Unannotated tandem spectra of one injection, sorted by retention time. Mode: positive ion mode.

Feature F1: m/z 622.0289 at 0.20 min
above 50% of base peak: 622.0282. 10-50%: 540.0029. below 10%: 168.9725, 263.9410, 373.9562, 393.9667, 415.9683, 455.9907, 457.9859, 475.9929, 477.9890, 541.0085, 558.0180, 559.0288, 602.0401.

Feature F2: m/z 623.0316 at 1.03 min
above 50% of base peak: 540.0055, 623.0320. 10-50%: 331.9528, 393.9708, 413.9751, 415.9734, 455.9877, 475.9933, 477.9892, 541.0098, 558.0175. below 10%: 287.9480, 289.9424, 290.9287, 333.9503, 351.9591, 353.9561, 373.9626, 395.9672, 457.9824, 478.9842, 559.0219.

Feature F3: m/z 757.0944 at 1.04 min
above 50% of base peak: 644.0117. 10-50%: 136.0697, 645.0072. below 10%: 137.0710, 140.0717, 187.1087, 237.1754, 287.1642, 289.1346, 359.1228, 398.1735, 434.0624, 440.9518, 470.0798, 498.6631, 527.1548, 551.5720, 566.1660, 623.1131, 643.8814, 646.0215, 755.2658.

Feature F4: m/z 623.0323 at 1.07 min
above 50% of base peak: 540.0063, 623.0316. 10-50%: 331.9542, 393.9709, 413.9773, 415.9726, 455.9879, 475.9940, 477.9894, 541.0079, 558.0161. below 10%: 125.9930, 269.9354, 289.9429, 290.9264, 329.9588, 351.9586, 353.9550, 373.9635, 395.9648, 457.9832, 559.0192.

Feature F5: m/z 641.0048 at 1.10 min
above 50% of base peak: 602.0244. 10-50%: 157.0744, 582.0207, 603.0293, 622.0278. below 10%: 260.1149, 301.9909, 347.2583, 358.1092, 391.0878, 420.1994, 421.1479, 488.2792, 539.5195, 546.2906, 562.0001, 622.2556, 632.2419.

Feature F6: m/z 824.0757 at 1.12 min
above 50% of base peak: 203.0526, 644.0101. 10-50%: 204.0597, 205.0675, 622.0352, 645.0146. below 10%: 159.0737, 201.0365, 219.0164, 245.0605, 258.1133, 312.1414, 514.5864, 538.0222, 540.0665, 560.1548, 561.1694, 623.0275, 643.9258, 646.0134, 705.9567, 745.6235.

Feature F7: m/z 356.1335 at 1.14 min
above 50% of base peak: 132.0810. 10-50%: 130.0640, 133.0505, 133.0859, 178.0842. below 10%: 105.0684, 110.0770, 131.0508, 136.0902, 144.1006, 153.1018, 155.1226, 197.1319, 206.0175, 214.1530, 217.0802, 218.0978, 264.1167, 292.1160, 293.1189, 312.1337, 313.2160.

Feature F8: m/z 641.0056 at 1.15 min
above 50% of base peak: 602.0225. 10-50%: 515.1100, 538.0114, 582.0139, 603.0201, 641.0046. below 10%: 164.9200, 257.1406, 258.1124, 268.9313, 316.1148, 377.1202, 378.9965, 393.1645, 455.9839, 506.2128, 537.9561, 582.9400, 599.1631, 601.9247, 604.0358, 638.9947.

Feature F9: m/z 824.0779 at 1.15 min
above 50% of base peak: 203.0537, 644.0165. 10-50%: 205.0689, 622.0262, 645.0106. below 10%: 120.0821, 132.1057, 199.0659, 201.0497, 202.0794, 203.1390, 204.0538, 221.0623, 239.0764, 252.1106, 345.1948, 522.0825, 558.6897, 580.4914, 623.0319.

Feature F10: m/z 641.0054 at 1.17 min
above 50% of base peak: 602.0248. 10-50%: 603.0262. below 10%: 125.9969, 138.0547, 186.0993, 250.0815, 267.1191, 297.1965, 364.1350, 432.1779, 440.2263, 465.1711, 490.2377, 517.9828, 523.2839, 537.9979, 540.0057, 562.0083, 566.9963, 581.9907, 582.0248, 604.0189.

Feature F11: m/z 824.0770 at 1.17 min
above 50% of base peak: 203.0510, 644.0120. 10-50%: 201.0351, 205.0676, 622.0278, 622.0476, 645.0109. below 10%: 202.0442, 204.0479, 318.1269, 433.0945, 446.1430, 477.1292, 491.1638, 530.0740, 546.6594, 643.9188, 684.9883, 707.2777, 806.1714.

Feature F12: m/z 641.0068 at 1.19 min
above 50% of base peak: 602.0206. 10-50%: 603.0342, 604.0282. below 10%: 359.0081, 359.1699, 368.0826, 403.9098, 466.2287, 477.1769, 501.8947, 502.1598, 510.9420, 518.0047, 520.0010, 552.1260, 562.0270, 573.9594, 583.0301, 601.9125, 622.0271, 630.9934, 637.9586.

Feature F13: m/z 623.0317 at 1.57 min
above 50% of base peak: 540.0049, 623.0309. 10-50%: 331.9528, 393.9701, 413.9771, 415.9717, 455.9872, 475.9940, 477.9889, 541.0071, 558.0161. below 10%: 269.9388, 287.9482, 289.9422, 329.9578, 351.9591, 353.9557, 373.9643, 395.9662, 457.9833, 478.9870, 559.0167.

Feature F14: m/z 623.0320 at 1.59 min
above 50% of base peak: 540.0063, 623.0320. 10-50%: 331.9547, 351.9601, 393.9702, 413.9751, 415.9720, 455.9875, 475.9941, 477.9885, 541.0072, 558.0173. below 10%: 269.9369, 287.9492, 289.9431, 291.9377, 333.9492, 353.9564, 373.9619, 395.9654, 457.9845, 559.0200.

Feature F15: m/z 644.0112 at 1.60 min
above 50% of base peak: 602.0190, 644.0089. 10-50%: 582.0189, 601.9583, 603.0233. below 10%: 252.9474, 284.0902, 320.9790, 358.0180, 478.0057, 518.0037, 522.0134, 540.0256, 562.0079, 569.9763, 582.0756, 601.9249, 617.9705, 622.0254, 637.9792, 639.9809, 642.2599.

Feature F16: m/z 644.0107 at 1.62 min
above 50% of base peak: 602.0252, 644.0062. 10-50%: 518.0005, 538.0145, 540.0070, 603.0229. below 10%: 192.0733, 243.9887, 331.9469, 334.9637, 338.2271, 399.0926, 463.1185, 480.3609, 497.9985, 522.1988, 542.0247, 582.0112, 604.0218, 621.9999, 622.0325, 639.9246.

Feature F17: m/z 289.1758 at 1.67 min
above 50% of base peak: 144.1024. 10-50%: 143.1200, 145.1044. below 10%: 96.0851, 110.0716, 112.0791, 116.0765, 118.0770, 128.0396, 136.0884, 146.0633, 166.1192, 181.0379, 185.1098, 197.1013, 205.0536, 209.9924, 211.1057, 229.1547, 282.9761.

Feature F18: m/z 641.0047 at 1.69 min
above 50% of base peak: 602.0251. 10-50%: 603.0339, 641.0055. below 10%: 235.0916, 243.1270, 249.1277, 286.9392, 337.1215, 350.9531, 353.1428, 456.9901, 513.1762, 518.0061, 538.0022, 540.0132, 542.6179, 577.2006, 582.0163, 583.0245.

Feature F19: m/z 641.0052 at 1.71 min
above 50% of base peak: 602.0203. 10-50%: 603.0203. below 10%: 138.0560, 158.1199, 262.1390, 286.0818, 356.1291, 371.0929, 378.1680, 393.9683, 396.0202, 420.0103, 431.1164, 457.9752, 518.0020, 519.9996, 524.3300, 540.0015, 582.0408, 583.4196, 604.0328, 638.9919.

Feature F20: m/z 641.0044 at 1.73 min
above 50% of base peak: 602.0242. 10-50%: 603.0212. below 10%: 130.1038, 187.1131, 219.0534, 271.9244, 292.0480, 341.2028, 370.9726, 404.9887, 455.9848, 491.0220, 510.1882, 536.0051, 539.9878, 540.0306, 565.1416, 581.9568, 582.0264, 604.0237, 619.9650, 637.9694.

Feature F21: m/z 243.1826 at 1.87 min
above 50% of base peak: 102.0933. 10-50%: 123.1181. below 10%: 95.0900, 101.0162, 103.1016, 109.1093, 110.0737, 119.0879, 121.0281, 128.1091, 129.1109, 147.0512, 156.1005, 163.1201, 166.1164, 186.1154, 189.0145, 193.0332, 197.1108, 202.1091, 222.0682, 229.0412.

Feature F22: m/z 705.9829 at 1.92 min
above 50% of base peak: 644.0108, 705.9764. 10-50%: 602.0221, 645.0094, 685.9769. below 10%: 167.0091, 170.9704, 195.0226, 259.1026, 312.1608, 341.0912, 456.1459, 475.0503, 478.5031, 567.1717, 583.0099, 601.9664, 603.0419, 604.0329, 622.0331, 666.3574, 703.9908.

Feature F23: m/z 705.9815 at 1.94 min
above 50% of base peak: 602.0194, 644.0108, 705.9882. 10-50%: 540.0154, 582.0160, 645.0150, 685.9854. below 10%: 138.9935, 172.1231, 262.1324, 276.1532, 345.0838, 373.0314, 429.2205, 441.1702, 446.7635, 470.1783, 473.9469, 487.3756, 604.0220, 622.0286, 646.0262.

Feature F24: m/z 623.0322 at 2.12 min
above 50% of base peak: 540.0060, 623.0316. 10-50%: 331.9526, 393.9711, 413.9765, 415.9713, 455.9867, 475.9920, 477.9886, 541.0081, 558.0156. below 10%: 269.9385, 287.9479, 289.9437, 291.9366, 329.9565, 351.9606, 353.9565, 395.9650, 457.9839, 478.9861, 559.0187.

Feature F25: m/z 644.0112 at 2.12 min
above 50% of base peak: 644.0138. 10-50%: 455.9907, 518.0103, 582.0260, 602.0336. below 10%: 125.9928, 171.9488, 182.0783, 185.1740, 215.0188, 268.9977, 310.9268, 318.0391, 327.9620, 446.8810, 477.9927, 540.0109, 541.9927, 562.0144, 603.0319, 619.9611, 639.9607.

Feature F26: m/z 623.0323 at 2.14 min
above 50% of base peak: 540.0056, 623.0316. 10-50%: 331.9538, 393.9698, 413.9768, 415.9719, 455.9875, 475.9936, 477.9880, 541.0076, 558.0154. below 10%: 269.9376, 287.9469, 289.9429, 290.9277, 333.9479, 351.9600, 353.9551, 373.9637, 395.9659, 457.9839, 478.9884.

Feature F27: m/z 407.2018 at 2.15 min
above 50% of base peak: 133.0506, 262.1286. 10-50%: 120.0847, 130.0879, 244.1184, 248.1101, 263.1359, 337.2053. below 10%: 106.9024, 140.0698, 161.0516, 188.0739, 202.1090, 229.1518, 235.1100, 245.1176, 247.1302, 253.1395, 264.1096, 277.1518, 339.2163, 359.2503.

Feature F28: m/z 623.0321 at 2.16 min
above 50% of base peak: 540.0071, 623.0323. 10-50%: 331.9537, 351.9602, 393.9711, 413.9781, 415.9730, 455.9875, 475.9960, 477.9895, 541.0093, 558.0182. below 10%: 269.9372, 287.9493, 289.9439, 291.9396, 329.9586, 353.9562, 373.9649, 395.9668, 457.9835, 478.9879.

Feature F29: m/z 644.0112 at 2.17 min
above 50% of base peak: 602.0263, 644.0131. 10-50%: 455.9940, 603.0266. below 10%: 203.0694, 213.1276, 226.1204, 231.1283, 289.9415, 349.0310, 350.1969, 393.9066, 409.0873, 478.0079, 517.9948, 538.0119, 540.0225, 541.9866, 582.0146, 619.9524, 637.9715, 641.0041.

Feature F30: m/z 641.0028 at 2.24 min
above 50% of base peak: 602.0244. 10-50%: 582.0214, 603.0255, 603.0629, 641.0035. below 10%: 133.0526, 235.0909, 317.1242, 337.2044, 365.1071, 371.9630, 391.0910, 393.1646, 400.9774, 441.1580, 455.9837, 479.1642, 496.1106, 518.0062, 583.1497, 601.9595, 604.0178.

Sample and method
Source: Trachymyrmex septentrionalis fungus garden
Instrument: maXis
Study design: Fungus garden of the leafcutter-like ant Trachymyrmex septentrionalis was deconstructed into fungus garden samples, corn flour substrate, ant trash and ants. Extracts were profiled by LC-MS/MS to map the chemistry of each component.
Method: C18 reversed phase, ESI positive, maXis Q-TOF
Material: fungus garden
Extract: dichloromethane:methanol 2:1
Title: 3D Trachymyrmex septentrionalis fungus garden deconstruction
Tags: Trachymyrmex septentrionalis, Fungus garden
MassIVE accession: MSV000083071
